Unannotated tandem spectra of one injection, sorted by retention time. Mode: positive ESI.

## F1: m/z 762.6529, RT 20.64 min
Mass	int
203.2253	5
269.1864	14
270.2227	11
287.1924	31
288.1841	24
313.2681	4
439.3442	73
440.3504	100
441.3079	13
487.3193	12
488.3001	23
599.4391	7
600.4488	26
601.4761	11
744.4652	45
745.4697	14

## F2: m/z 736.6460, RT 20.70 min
Mass	int
263.1605	4
437.3050	14
439.3052	62
463.2905	86
465.3123	34
575.4149	100
719.3571	10

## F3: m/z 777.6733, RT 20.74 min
Mass	int
224.0398	10
263.0550	15
300.6742	12
309.2245	12
315.1319	10
355.1819	22
371.9043	17
452.3822	35
453.3998	14
454.3887	36
455.4041	40
477.3524	37
479.3473	28
480.6821	13
489.4606	18
549.5863	11
599.5835	11
601.4354	23
604.5052	11
615.4492	26
626.9565	11
640.7012	100
641.7719	16
708.7294	45
709.7698	12
730.8758	56
759.5930	92
760.5018	40

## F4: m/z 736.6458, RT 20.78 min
Mass	int
263.2711	5
437.2815	13
439.3011	62
463.3055	80
465.3131	31
575.4078	100
719.4760	11

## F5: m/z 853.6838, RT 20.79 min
Mass	int
232.0473	12
277.3220	11
369.2277	12
387.2657	20
465.3180	11
561.6789	19
569.4978	29
571.7051	59
578.4903	91
579.5082	100
597.4059	67
613.6364	5
630.4984	13
716.6361	28
717.4401	33
768.3182	11
784.8578	15
785.7112	38
793.7697	13
795.4604	31
823.9595	22
833.9091	6
835.7696	18

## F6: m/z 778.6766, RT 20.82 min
Mass	int
231.1818	5
287.2727	5
298.9499	10
311.0428	10
315.2341	12
338.4019	10
353.2307	8
381.3229	10
395.3273	12
479.3857	100
480.4094	11
505.5044	11
507.5043	10
573.5455	6
575.9091	4
579.3177	10
589.5898	14
601.4459	18
603.5086	40
604.6364	5
622.6825	9
641.8096	26
642.9614	10
673.9068	24
695.8182	5
707.7617	10
709.9058	20
760.4749	33

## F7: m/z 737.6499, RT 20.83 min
Mass	int
263.1847	7
437.3018	16
438.3401	10
439.3169	87
440.3326	48
463.3114	100
464.3250	63
465.3627	34
466.3432	24
574.9015	5
575.4672	100
576.4160	97
719.3975	9
720.4456	12

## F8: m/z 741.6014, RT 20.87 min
Mass	int
439.4297	9
459.2610	12
461.2384	30
463.2362	12
465.4135	6
485.2361	87
487.3187	19
575.4260	28
597.3980	100

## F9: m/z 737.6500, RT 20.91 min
Mass	int
263.1576	8
437.2998	14
438.3142	8
439.3333	74
440.3428	36
463.2829	100
464.3343	54
465.3615	34
466.3508	19
575.4603	94
576.4409	71
719.4440	9
720.4302	13

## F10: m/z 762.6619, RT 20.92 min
Mass	int
289.1502	5
439.2817	14
440.2923	5
463.2855	50
465.3200	42
489.3347	15
601.4196	100
727.5090	10
745.4616	50

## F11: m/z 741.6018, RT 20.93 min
Mass	int
439.2849	12
459.3926	11
461.2751	35
463.3784	13
465.3814	6
485.2873	94
487.2727	20
575.4303	27
597.4542	100

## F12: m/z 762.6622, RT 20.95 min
Mass	int
289.1818	6
439.2811	15
463.2901	52
465.3057	44
489.2907	18
601.4103	100
727.5079	12
745.4547	56

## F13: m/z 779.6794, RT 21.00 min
Mass	int
327.2934	24
453.4520	12
475.4154	45
479.4557	6
480.1694	6
487.3288	10
509.3562	100
523.3901	15
585.5372	7
613.3771	8
621.4648	24
635.5140	81
710.2477	6
711.8107	8

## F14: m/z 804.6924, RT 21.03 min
Mass	int
492.9453	12
505.0909	6
549.6364	6
561.6737	14
601.6851	13
609.7645	12
666.1844	28
667.6241	100
668.8552	12
678.5830	14
719.5073	14
735.6917	41
736.5361	98
758.7202	62
769.6823	31
787.5618	30

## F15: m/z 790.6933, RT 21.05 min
Mass	int
289.3051	4
440.4500	4
441.3929	6
464.4454	5
465.4310	18
466.3190	33
467.4449	4
489.3256	17
490.3391	25
491.3645	12
492.4109	11
574.4597	6
600.4612	5
627.4370	13
628.4451	55
629.5182	14
754.4944	15
755.7067	6
772.4438	100
773.5901	39

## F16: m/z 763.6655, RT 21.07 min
Mass	int
271.3084	5
289.1628	12
345.2296	4
439.3271	25
463.3170	46
464.3557	8
465.3422	40
466.4341	8
489.3275	30
490.3423	6
601.4625	100
602.4841	25
727.5083	13
745.4402	61
746.5008	15

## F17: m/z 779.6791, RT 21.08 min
Mass	int
327.2096	16
453.4351	12
475.3892	27
480.2356	5
487.3684	5
509.3550	100
523.3958	16
621.5222	11
635.4265	88
642.5870	11
710.6451	7
711.5254	5

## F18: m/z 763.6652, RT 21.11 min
Mass	int
271.1633	6
289.1864	13
345.2557	4
439.3300	27
440.3002	6
463.3000	45
464.3918	12
465.3528	39
466.3645	10
489.3445	34
490.3337	9
601.4570	100
602.4470	36
727.4495	13
728.3770	8
745.4269	54
746.4697	27

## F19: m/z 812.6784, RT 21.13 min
Mass	int
293.1599	11
311.1733	18
465.3562	11
467.3655	100
511.2917	11
651.4003	16
795.5623	25

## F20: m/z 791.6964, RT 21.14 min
Mass	int
353.1582	12
439.4370	8
461.3517	15
465.3962	9
466.2828	16
467.3622	12
489.4111	9
490.3170	18
491.4352	19
493.3698	6
535.3978	39
601.5034	8
625.5066	7
628.5110	16
629.5923	35
647.4036	43
654.6741	4
755.6470	11
773.4696	100

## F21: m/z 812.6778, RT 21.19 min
Mass	int
293.1940	10
311.1822	19
465.3282	9
467.3586	100
511.2868	12
651.4361	15
795.4880	23

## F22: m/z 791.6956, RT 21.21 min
Mass	int
288.2635	5
289.2308	5
353.2208	5
439.3170	6
440.4377	6
461.3348	6
465.2081	11
466.3896	13
467.2984	20
468.4524	15
469.2648	16
489.4334	9
490.2348	11
491.2776	20
493.2326	7
517.3376	7
535.3884	17
575.4658	7
628.4214	14
629.0458	6
629.5710	31
647.5035	23
654.9280	5
722.6163	5
755.5344	17
772.9349	11
773.5260	100
774.6377	9

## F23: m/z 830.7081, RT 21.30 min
Mass	int
280.2749	25
390.9617	13
419.0000	6
452.2748	28
544.5978	17
573.6809	19
574.6912	13
575.6730	35
579.6364	5
592.8182	7
600.5895	11
615.9543	13
626.5926	17
693.4059	14
694.1996	25
694.7737	11
718.2236	23
745.8182	8
748.4031	13
760.1307	24
761.6487	100
762.3037	47
762.9549	29

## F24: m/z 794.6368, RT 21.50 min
Mass	int
327.1643	11
341.2773	8
467.3707	12
487.2973	6
489.2934	41
490.3551	10
509.2926	100
510.3051	28
537.3105	11
621.4130	6
627.4162	7
649.4275	80
650.4214	38

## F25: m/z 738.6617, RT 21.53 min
Mass	int
439.3016	51
465.3006	100
577.4456	89
721.3959	11

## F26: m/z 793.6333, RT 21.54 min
Mass	int
327.1644	8
341.2614	9
467.3248	15
487.3506	5
489.3226	42
509.2961	100
537.4205	7
621.4245	5
627.4449	7
649.4532	90

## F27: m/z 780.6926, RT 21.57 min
Mass	int
229.2198	11
341.4070	14
453.2238	10
479.3281	45
480.5065	10
481.3227	9
490.3190	19
500.2341	10
507.3701	100
565.5918	27
575.3640	20
577.5381	22
581.5925	9
593.3235	17
635.8661	9
643.4594	25
681.3240	13
698.8712	15
709.8655	10
711.4447	43
712.5300	45
719.3636	6
734.7766	13
736.5853	14
745.7827	29
761.7739	13
762.3730	26
764.5455	6

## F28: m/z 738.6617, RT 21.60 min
Mass	int
439.2797	49
465.3054	100
577.4600	94
721.4274	11

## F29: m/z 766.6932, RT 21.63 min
Mass	int
463.2373	7
464.3619	12
465.3494	65
466.3503	100
467.3486	39
468.4222	17
492.3594	7
493.4158	11
576.5096	6
577.4638	6
603.4629	15
604.4547	72
605.4941	27
748.4662	18
749.5099	10

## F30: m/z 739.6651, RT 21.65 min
Mass	int
439.3311	54
440.3859	21
465.3550	100
466.3185	45
577.4472	81
578.4406	49
721.4643	9
722.4359	7

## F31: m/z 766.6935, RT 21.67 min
Mass	int
463.3277	7
464.3582	17
465.3487	57
466.3716	100
467.3108	44
468.3251	15
469.5142	4
492.4492	5
493.2979	12
576.5056	5
577.4466	6
603.5040	17
604.4319	73
605.4313	41
748.4545	22
749.6094	12

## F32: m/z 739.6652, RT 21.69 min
Mass	int
439.2937	51
440.3108	26
465.3133	100
466.3213	53
577.3722	70
578.3737	70
721.4016	8
722.4504	11

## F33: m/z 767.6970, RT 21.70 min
Mass	int
463.2586	4
464.3279	9
465.3352	46
466.3756	86
467.3508	100
468.3549	12
469.4633	13
492.4523	6
493.3748	27
511.2805	6
576.7160	4
577.4777	11
603.4737	7
604.4673	43
605.4631	90
623.5798	8
749.5693	40

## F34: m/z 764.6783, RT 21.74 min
Mass	int
463.2890	16
465.3300	100
467.3434	17
491.3369	6
575.4019	5
603.4570	73
747.4475	16

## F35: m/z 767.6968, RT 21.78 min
Mass	int
464.3348	19
465.3171	49
466.3719	95
467.3485	98
468.3386	19
469.3983	11
492.3589	8
493.3278	19
577.4283	15
603.4694	9
604.4578	54
605.4513	100
749.4960	40

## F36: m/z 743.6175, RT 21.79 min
Mass	int
439.2846	13
461.2599	36
465.3092	24
487.2961	100
577.4540	35
599.4404	98

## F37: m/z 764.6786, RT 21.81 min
Mass	int
463.2702	17
465.3372	100
467.3144	17
491.3340	6
575.3900	5
603.4434	75
747.4734	16

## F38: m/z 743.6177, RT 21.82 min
Mass	int
439.4069	15
461.2637	45
465.2856	23
487.2720	100
577.4493	34
599.4073	96

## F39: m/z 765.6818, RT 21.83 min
Mass	int
463.3253	19
464.3983	4
465.3363	100
466.3497	19
467.3362	18
491.3763	6
575.4216	6
603.4553	70
604.4364	18
747.4162	15
748.3416	7

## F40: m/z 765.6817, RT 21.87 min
Mass	int
463.3077	20
464.3724	5
465.3303	100
466.3737	17
467.3727	22
491.3249	6
575.3813	6
603.4706	72
604.4999	18
747.4603	18
748.5155	4

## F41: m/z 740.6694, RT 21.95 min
Mass	int
439.3015	23
440.3262	46
441.3409	29
465.3331	44
466.3650	100
467.3711	70
577.4867	19
578.4646	76
579.4696	98
722.4123	8
723.4137	15

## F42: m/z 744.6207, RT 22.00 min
Mass	int
439.3317	12
440.4067	4
461.2864	43
462.2957	13
465.3103	20
466.2966	9
487.3220	100
488.3305	32
577.4529	31
578.4862	13
599.4453	90
600.4378	36

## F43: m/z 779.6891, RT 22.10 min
Mass	int
245.2881	11
463.4464	26
464.3598	8
465.3174	48
466.2268	8
479.4203	73
480.1994	34
480.7478	27
481.4663	100
482.4867	32
492.3236	7
494.8384	8
505.4149	34
506.4906	66
507.5207	17
508.4457	36
534.4103	9
575.5850	51
576.5101	17
577.4778	15
590.3117	18
603.4016	23
604.5917	17
617.5396	35
618.5536	30
642.8686	27
711.9718	24
762.6137	26

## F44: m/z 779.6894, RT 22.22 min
Mass	int
463.2738	23
464.3198	15
465.4521	44
466.3419	10
477.3551	11
479.3134	100
480.3987	36
481.4012	85
482.4916	34
491.3767	18
493.4774	12
505.4072	58
506.4446	23
507.4908	25
508.3418	15
520.4937	12
575.4596	47
576.4571	27
577.5441	16
578.5017	10
589.4526	22
603.5475	20
617.5339	50
618.5215	42
642.8204	12
761.0825	12
761.6006	35
762.5271	23

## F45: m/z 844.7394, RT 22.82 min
Mass	int
545.3792	7
547.3663	36
571.4929	7
573.3993	100
575.4211	9
599.4763	13
601.4410	4
809.5552	11
827.5566	79

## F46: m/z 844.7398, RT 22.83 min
Mass	int
545.4009	6
547.3616	39
571.3798	8
573.3979	100
575.4125	10
599.4241	16
809.5320	12
827.5468	80

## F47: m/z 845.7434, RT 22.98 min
Mass	int
546.3710	5
547.4193	18
548.4246	24
550.4588	5
571.5518	7
572.4458	10
573.4530	39
574.4399	78
575.4437	6
576.4752	10
599.4672	5
600.4533	13
810.6025	14
827.6239	9
828.5920	100

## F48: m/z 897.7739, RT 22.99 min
Mass	int
598.4410	8
599.4570	17
600.4183	31
602.5892	5
862.6771	6
879.6350	16
880.6064	100

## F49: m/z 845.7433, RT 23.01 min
Mass	int
546.3730	6
547.4296	15
548.4081	22
549.4319	4
550.4227	6
571.4094	6
572.4214	10
573.4390	41
574.3969	74
575.4383	5
576.4076	9
599.4112	4
600.4403	11
810.5759	14
827.6746	9
828.5771	100

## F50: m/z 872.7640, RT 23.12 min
Mass	int
573.3820	6
574.4633	10
575.4788	12
576.4558	7
577.4030	7
599.4546	8
600.4995	8
601.4533	10
837.6246	8
855.0973	12
855.6633	100

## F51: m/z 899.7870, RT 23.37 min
Mass	int
571.3761	6
575.6982	5
576.5001	14
577.4583	26
578.4272	17
598.4559	4
599.4597	9
600.4172	9
601.4251	9
602.4615	9
603.5273	5
604.4717	7
625.4973	6
626.4356	7
627.4469	5
643.4456	12
645.4033	10
864.6693	8
882.5958	100

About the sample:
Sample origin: Mus musculus
Instrument: LTQ-FT Thermo Scientific
Sample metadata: method: TG positive mode LC-MS, LTQ ion trap; treatment: fed high-fat diet; genotype: wild type; material: hepatocyte lipid droplets
Study: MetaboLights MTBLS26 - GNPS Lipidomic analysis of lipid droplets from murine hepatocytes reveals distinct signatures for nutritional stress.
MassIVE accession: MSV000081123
